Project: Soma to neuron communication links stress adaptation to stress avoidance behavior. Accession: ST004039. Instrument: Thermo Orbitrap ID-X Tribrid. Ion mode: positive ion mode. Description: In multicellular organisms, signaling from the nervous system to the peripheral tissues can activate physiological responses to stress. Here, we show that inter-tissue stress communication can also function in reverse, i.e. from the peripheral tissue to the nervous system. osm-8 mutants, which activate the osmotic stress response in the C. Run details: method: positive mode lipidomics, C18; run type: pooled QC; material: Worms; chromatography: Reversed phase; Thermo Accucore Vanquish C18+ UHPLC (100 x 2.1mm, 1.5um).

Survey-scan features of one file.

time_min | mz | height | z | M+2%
17.76 | 803.6997 | 1.0e6 | 1 | 14
17.76 | 746.6289 | 2.8e5 | - | -
17.76 | 681.6865 | 2.5e5 | - | -
17.76 | 692.5824 | 2.1e5 | - | -
17.76 | 693.5858 | 1.6e5 | - | -
17.76 | 424.2541 | 1.5e5 | - | -
17.78 | 660.5899 | 1.7e6 | 1 | -
17.78 | 695.7021 | 1.6e6 | 1 | -
17.78 | 653.6554 | 1.0e6 | 1 | -
17.78 | 683.6658 | 8.8e5 | 1 | -
17.78 | 1246.1985 | 7.9e5 | - | -
17.78 | 725.7129 | 6.1e5 | 1 | -
17.78 | 709.7179 | 6.1e5 | 1 | -
17.78 | 1268.1805 | 3.9e5 | - | -
17.78 | 696.6617 | 3.2e5 | - | -
17.78 | 476.2853 | 1.9e5 | - | -
17.78 | 739.7285 | 1.9e5 | 1 | -
17.81 | 642.5665 | 3.0e5 | - | -
17.81 | 670.5974 | 1.9e5 | - | -
17.83 | 680.6185 | 5.3e5 | 1 | -
17.83 | 657.5427 | 5.2e5 | 1 | -
17.83 | 730.5977 | 2.3e5 | - | -
17.86 | 858.6603 | 6.7e5 | - | -
17.86 | 654.5668 | 6.4e5 | 1 | -
17.86 | 886.6917 | 4.5e5 | 1 | -
17.86 | 682.5987 | 2.8e5 | 1 | -
17.86 | 626.5720 | 2.4e5 | - | -
17.88 | 815.6998 | 1.6e6 | 1 | 13
17.88 | 640.6242 | 1.5e6 | 1 | 12
17.88 | 575.5008 | 1.2e6 | 1 | -
17.88 | 692.6161 | 9.0e5 | 1 | -
17.88 | 715.6921 | 5.5e5 | - | -
17.88 | 654.6394 | 4.6e5 | - | -
17.88 | 756.6710 | 3.6e5 | - | -
17.88 | 728.6398 | 3.5e5 | - | -
17.88 | 860.6729 | 1.9e5 | - | -
17.91 | 611.5719 | 1.3e6 | 1 | -
17.91 | 680.5821 | 1.1e6 | 1 | -
17.91 | 708.6139 | 5.5e5 | 1 | -
17.91 | 850.6739 | 5.4e5 | 1 | -
17.91 | 744.6134 | 5.2e5 | 1 | -
17.91 | 596.5611 | 4.4e5 | - | -
17.91 | 810.6806 | 2.9e5 | 1 | -
17.91 | 873.7504 | 2.9e5 | 1 | -
17.91 | 772.6445 | 2.8e5 | 1 | -
17.91 | 617.5498 | 1.5e5 | - | -
17.93 | 810.5981 | 2.4e5 | - | -
17.96 | 844.6785 | 8.3e5 | 1 | 15
17.96 | 782.6034 | 1.6e5 | - | -
17.99 | 390.2486 | 4.6e5 | - | -
17.99 | 867.6919 | 4.2e5 | 1 | 20
17.99 | 814.6320 | 3.7e5 | 1 | -
17.99 | 593.5979 | 3.5e5 | - | -
17.99 | 334.2224 | 3.3e5 | - | -
17.99 | 818.6631 | 3.0e5 | 1 | -
17.99 | 678.6029 | 2.4e5 | - | -
17.99 | 300.1805 | 1.9e5 | - | -
17.99 | 290.1962 | 1.7e5 | - | -
17.99 | 330.2275 | 1.7e5 | - | -
17.99 | 377.2283 | 1.4e5 | - | -
18.01 | 860.7179 | 1.4e6 | 1 | -
18.01 | 882.6992 | 3.4e5 | 1 | -
18.01 | 636.5929 | 1.5e5 | - | -
18.06 | 877.7361 | 4.5e5 | 1 | 23
18.06 | 786.6395 | 2.1e5 | 1 | -
18.09 | 734.6294 | 1.0e6 | 1 | -
18.09 | 711.5530 | 2.3e5 | - | -
18.09 | 667.6065 | 1.6e5 | - | -
18.11 | 674.6055 | 1.5e6 | - | -
18.11 | 697.6815 | 5.6e5 | - | -
18.11 | 623.6168 | 2.7e5 | - | -
18.14 | 756.6132 | 9.9e5 | 1 | -
18.14 | 568.5662 | 3.5e5 | 1 | -
18.16 | 640.5874 | 1.6e6 | 1 | -
18.16 | 749.5475 | 1.4e6 | 1 | -
18.16 | 727.5658 | 1.1e6 | 1 | -
18.16 | 785.6188 | 8.2e5 | - | -
18.16 | 770.6084 | 4.6e5 | 1 | -
18.16 | 645.5428 | 4.3e5 | 1 | -
18.16 | 814.6706 | 3.2e5 | 1 | -
18.16 | 668.6192 | 2.0e5 | - | -
18.16 | 678.6395 | 1.6e5 | - | -
18.19 | 684.6498 | 1.4e6 | - | -
18.19 | 798.7180 | 1.3e6 | 1 | -
18.19 | 696.6141 | 1.0e6 | 1 | -
18.19 | 842.7075 | 9.8e5 | 1 | -
18.19 | 632.5951 | 4.4e5 | - | -
18.19 | 840.7648 | 4.3e5 | - | -
18.19 | 824.6139 | 3.0e5 | - | -
18.21 | 600.5560 | 1.2e6 | - | -
18.21 | 694.5979 | 1.0e6 | 1 | -
18.21 | 738.6605 | 2.9e5 | - | -
18.21 | 640.6232 | 2.8e5 | - | -
18.21 | 376.2692 | 2.8e5 | - | -
18.21 | 434.2747 | 2.7e5 | - | -
18.21 | 614.5721 | 2.5e5 | - | -
18.21 | 444.2955 | 2.1e5 | - | -
18.21 | 432.2591 | 1.8e5 | - | -
18.21 | 368.2278 | 1.6e5 | - | -
18.24 | 448.2904 | 6.5e5 | 1 | -
18.24 | 404.2642 | 6.4e5 | 1 | -
18.24 | 753.4278 | 6.4e5 | 1 | -
18.24 | 432.2954 | 5.2e5 | 1 | -
18.24 | 462.3060 | 5.1e5 | 1 | -
18.24 | 388.2693 | 4.7e5 | 1 | -
18.24 | 418.2799 | 4.3e5 | 1 | -
18.24 | 450.3061 | 4.0e5 | - | -
18.24 | 374.2536 | 3.6e5 | - | -
18.24 | 506.3323 | 3.5e5 | - | -
18.24 | 380.2279 | 3.5e5 | - | -
18.24 | 360.2380 | 3.0e5 | - | -
18.24 | 402.2486 | 2.8e5 | - | -
18.24 | 348.2380 | 2.7e5 | - | -
18.24 | 504.3531 | 2.5e5 | - | -
18.24 | 416.3006 | 2.4e5 | - | -
18.24 | 378.2485 | 2.4e5 | - | -
18.24 | 430.3160 | 2.4e5 | - | -
18.24 | 430.2798 | 2.2e5 | - | -
18.24 | 344.2431 | 2.2e5 | - | -
18.24 | 358.2588 | 2.0e5 | - | -
18.24 | 474.3424 | 2.0e5 | - | -
18.24 | 502.3373 | 2.0e5 | - | -
18.24 | 388.2330 | 1.9e5 | - | -
18.24 | 719.5792 | 1.9e5 | - | -
18.24 | 504.3166 | 1.8e5 | - | -
18.24 | 360.2744 | 1.8e5 | - | -
18.24 | 416.2642 | 1.8e5 | - | -
18.24 | 482.2958 | 1.8e5 | - | -
18.24 | 490.3009 | 1.7e5 | - | -
18.24 | 480.3166 | 1.7e5 | - | -
18.24 | 372.2381 | 1.6e5 | - | -
18.24 | 386.2901 | 1.5e5 | - | -
18.24 | 370.2587 | 1.5e5 | - | -
18.24 | 374.2899 | 1.5e5 | - | -
18.24 | 342.2274 | 1.5e5 | - | -
18.27 | 859.7255 | 1.2e6 | 1 | 24
18.27 | 714.6241 | 4.9e5 | 1 | 22
18.27 | 392.2643 | 4.1e5 | 1 | -
18.27 | 422.2747 | 2.6e5 | - | -
18.27 | 478.3009 | 2.6e5 | - | -
18.27 | 438.2696 | 2.0e5 | - | -
18.27 | 372.2745 | 2.0e5 | - | -
18.27 | 394.2798 | 1.9e5 | - | -
18.27 | 508.3478 | 1.6e5 | - | -
18.27 | 478.2646 | 1.5e5 | - | -
18.29 | 753.7437 | 1.5e6 | 1 | -
18.29 | 709.7178 | 1.0e6 | - | -
18.29 | 710.6765 | 9.4e5 | 1 | -
18.29 | 604.6023 | 8.4e5 | 1 | -
18.29 | 1326.2221 | 5.5e5 | 1 | -
18.29 | 723.7333 | 4.9e5 | - | -
18.29 | 644.5945 | 3.6e5 | - | -
18.29 | 817.7152 | 3.4e5 | 1 | -
18.29 | 274.2740 | 1.9e5 | - | -
18.32 | 725.6651 | 1.6e6 | 1 | 13
18.32 | 809.4835 | 1.5e6 | 1 | 18
18.32 | 740.6761 | 1.5e6 | 1 | -
18.32 | 742.6923 | 7.3e5 | - | -
18.32 | 812.7702 | 5.5e5 | 1 | -
18.32 | 732.6130 | 4.5e5 | 1 | -
18.32 | 783.7184 | 4.3e5 | 1 | -
18.32 | 747.6481 | 2.9e5 | - | -
18.32 | 826.7859 | 2.0e5 | - | -
18.32 | 679.5868 | 2.0e5 | - | -
18.32 | 760.6446 | 1.7e5 | - | -
18.34 | 768.7071 | 1.3e6 | 1 | -
18.34 | 810.7540 | 4.0e5 | - | -
18.34 | 781.7024 | 3.0e5 | - | -
18.34 | 697.5975 | 2.3e5 | - | -
18.34 | 742.6566 | 2.1e5 | 1 | -
18.37 | 748.6449 | 1.4e6 | 1 | 12
18.37 | 607.5660 | 5.5e5 | - | -
18.37 | 624.5926 | 5.4e5 | 1 | -
18.37 | 706.6319 | 4.2e5 | - | -
18.37 | 725.5689 | 3.2e5 | - | -
18.37 | 761.6413 | 2.4e5 | - | -
18.39 | 829.7155 | 9.7e5 | 1 | 16
18.39 | 920.7097 | 2.0e5 | 1 | -
18.42 | 828.6477 | 2.6e5 | 1 | -
18.44 | 874.7324 | 4.7e5 | - | -
18.47 | 710.6293 | 7.8e5 | 1 | -
18.47 | 687.5533 | 1.8e5 | - | -
18.49 | 682.5979 | 1.4e6 | 1 | 8
18.49 | 666.6032 | 3.7e5 | 1 | -
18.49 | 567.5710 | 2.8e5 | - | -
18.49 | 656.5824 | 2.7e5 | - | -
18.52 | 624.5925 | 4.1e5 | - | -
18.54 | 684.6290 | 3.5e5 | - | -
18.54 | 878.6632 | 3.5e5 | 1 | -
18.54 | 891.7514 | 2.8e5 | 1 | -
18.54 | 712.6599 | 1.7e5 | - | -
18.57 | 720.6136 | 1.1e6 | 1 | -
18.57 | 688.6213 | 7.9e5 | - | -
18.57 | 746.6293 | 7.5e5 | 1 | -
18.57 | 812.6550 | 4.6e5 | 1 | -
18.57 | 758.6289 | 3.8e5 | 1 | -
18.57 | 840.6862 | 2.9e5 | 1 | -
18.57 | 774.6602 | 1.9e5 | 1 | -
18.57 | 466.3009 | 1.8e5 | - | -
18.57 | 770.6299 | 1.6e5 | 1 | -
